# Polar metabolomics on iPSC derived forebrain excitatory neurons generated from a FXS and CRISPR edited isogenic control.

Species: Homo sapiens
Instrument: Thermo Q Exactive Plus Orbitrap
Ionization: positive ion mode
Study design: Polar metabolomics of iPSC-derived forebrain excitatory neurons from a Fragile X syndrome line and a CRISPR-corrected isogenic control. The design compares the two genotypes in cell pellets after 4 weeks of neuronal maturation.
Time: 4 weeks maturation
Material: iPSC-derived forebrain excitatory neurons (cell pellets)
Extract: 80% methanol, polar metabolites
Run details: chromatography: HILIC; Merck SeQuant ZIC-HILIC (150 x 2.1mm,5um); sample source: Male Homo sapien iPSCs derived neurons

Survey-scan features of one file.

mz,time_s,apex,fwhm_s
158.118,3,6.6e5,29
140.082,3,4.8e5,111
98.072,4,2.0e6,47
110.072,4,9.3e5,29
124.087,4,6.5e5,109
111.092,13,5.5e5,25
97.076,15,1.4e6,111
107.061,16,6.7e5,92
74.097,22,3.9e6,12
116.071,22,6.5e5,6
116.071,32,6.1e5,12
74.097,35,3.8e6,7
72.081,38,4.9e5,76
74.097,45,4.3e6,28
73.077,47,1.9e6,109
112.087,47,1.3e6,111
116.071,47,6.2e5,13
127.087,47,5.4e5,61
111.092,47,5.3e5,17
113.071,47,4.8e5,90
131.162,51,7.2e5,29
111.092,52,4.8e5,7
116.071,58,6.6e5,38
130.159,61,1.1e7,36
131.162,63,1.0e6,23
131.118,64,7.0e5,54
98.072,70,1.7e6,16
110.072,70,8.6e5,17
130.123,73,7.2e5,90
74.097,74,4.2e6,31
88.076,74,2.5e6,59
168.069,85,3.1e6,19
127.087,86,5.2e5,49
111.092,86,5.2e5,42
83.061,92,5.8e5,44
98.072,93,1.5e6,23
110.072,93,8.1e5,35
74.097,98,4.2e6,16
168.069,98,2.3e6,6
168.069,102,2.7e6,12
83.061,103,5.1e5,12
237.196,106,9.0e5,36
840.574,111,2.5e6,9
812.543,111,2.3e6,9
627.535,111,2.1e6,7
904.590,111,1.1e6,7
838.559,111,1.1e6,9
814.557,111,1.1e6,7
790.560,111,1.0e6,7
504.323,111,9.5e5,10
788.544,111,5.0e5,7
752.558,112,1.4e6,11
766.537,112,9.9e5,10
750.543,112,8.5e5,10
724.527,112,7.2e5,11
794.568,112,6.7e5,11
708.511,112,5.5e5,10
663.453,114,5.9e6,9
768.553,114,3.5e6,11
680.480,114,2.4e6,9
538.519,114,1.3e6,7
796.584,114,8.7e5,17
545.456,114,5.5e5,7
566.551,114,5.0e5,9
810.600,115,7.8e6,14
808.584,115,4.9e6,14
836.615,115,1.3e6,13
838.630,115,8.3e5,14
81.618,115,6.8e5,4
834.600,115,5.9e5,13
369.351,115,5.6e5,10
744.553,115,5.4e5,19
772.584,115,5.0e5,17
786.600,116,8.2e6,17
782.569,116,7.3e6,13
784.584,116,4.9e6,14
780.553,116,1.1e6,13
718.538,116,6.5e5,18
806.569,116,5.3e5,14
760.584,118,3.1e7,16
734.569,118,1.6e7,24
732.553,118,1.6e7,16
758.569,118,1.2e7,14
706.538,118,6.3e6,17
788.615,118,4.0e6,24
730.538,118,3.7e6,14
756.553,118,2.2e6,14
84.509,118,1.5e6,13
704.522,118,1.5e6,13
746.568,118,8.6e5,17
81.394,118,7.7e5,14
754.537,118,7.3e5,14
84.620,118,6.7e5,14
84.285,118,5.8e5,11
746.605,118,5.6e5,21
728.522,118,5.4e5,16
393.286,119,4.8e6,11
376.259,119,3.6e6,11
449.312,119,2.8e6,10
444.332,119,2.5e6,11
400.305,119,2.2e6,11
488.358,119,1.4e6,11
184.073,119,1.3e6,26
300.198,119,9.5e5,10
532.384,119,5.8e5,10
356.279,121,1.9e6,10
237.112,121,8.0e5,10
295.190,121,5.8e5,9
383.279,121,5.3e5,11
163.075,121,4.8e5,9
432.238,122,4.4e6,10
119.049,122,2.1e6,11
763.601,122,1.3e6,28
118.065,122,1.1e6,10
369.169,122,8.5e5,10
281.102,122,7.2e5,11
109.101,122,6.4e5,21
385.164,122,5.3e5,10
330.227,122,5.2e5,13
113.060,122,5.2e5,21
387.180,124,3.3e7,10
404.206,124,1.0e7,11
105.070,124,5.1e6,11
267.122,124,3.0e6,11
243.183,124,2.7e6,11
121.065,124,1.9e6,10
91.055,124,9.4e5,20
334.186,124,5.9e5,10
402.248,124,5.3e5,13
400.233,124,5.2e5,10
318.191,124,4.9e5,10
136.062,125,7.0e6,11
316.212,125,3.0e6,11
283.117,125,2.8e6,11
219.138,125,2.7e6,16
403.175,125,1.1e6,14
532.340,125,9.3e5,10
731.606,125,9.2e5,20
111.081,125,5.9e5,20
95.086,125,5.4e5,26
420.201,125,5.3e5,13
165.091,125,5.0e5,20
470.143,126,1.2e8,11
206.104,126,2.0e7,13
265.047,126,4.9e6,11
703.574,126,3.6e6,16
530.324,126,3.6e6,11
298.186,126,1.2e6,10
237.133,126,7.3e5,9
528.308,126,7.3e5,11
492.125,126,7.1e5,16
269.138,126,5.5e5,13
136.062,128,6.0e6,9
502.293,128,3.7e6,11
939.279,128,2.1e6,9
254.160,128,1.8e6,9
401.159,128,7.8e5,14
98.985,128,7.4e5,9
228.196,128,6.0e5,26
274.165,128,4.9e5,11
284.206,129,2.0e8,9
267.180,129,1.6e7,10
147.102,129,1.1e7,6
86.097,129,3.8e6,13
104.107,129,3.5e6,11
328.233,129,2.8e6,10
255.159,129,1.6e6,13
177.112,129,8.9e5,10
312.238,129,8.5e5,7
272.186,129,5.8e5,10
240.180,131,3.0e8,9
223.154,131,8.2e7,9
103.076,131,2.5e7,9
268.212,131,4.2e6,6
191.128,131,1.6e6,9
133.086,131,1.6e6,10
241.178,131,1.1e6,9
241.164,131,9.7e5,9
279.093,131,8.8e5,11
544.340,131,6.7e5,11
205.155,131,5.3e5,11
520.509,132,2.2e6,23
454.293,132,7.5e5,11
548.540,132,6.1e5,24
520.339,133,1.3e6,13
524.371,133,1.1e6,13
522.356,133,1.0e6,13
496.340,135,3.0e6,10
123.081,135,2.0e6,21
245.136,135,1.3e6,14
97.065,135,8.3e5,23
161.096,135,8.3e5,10
494.324,135,6.1e5,9
179.107,135,5.8e5,11
115.076,135,5.8e5,23
169.086,135,5.7e5,11
86.097,136,6.9e6,9
253.164,138,4.5e6,10
270.191,138,2.9e6,10
177.127,138,2.1e6,11
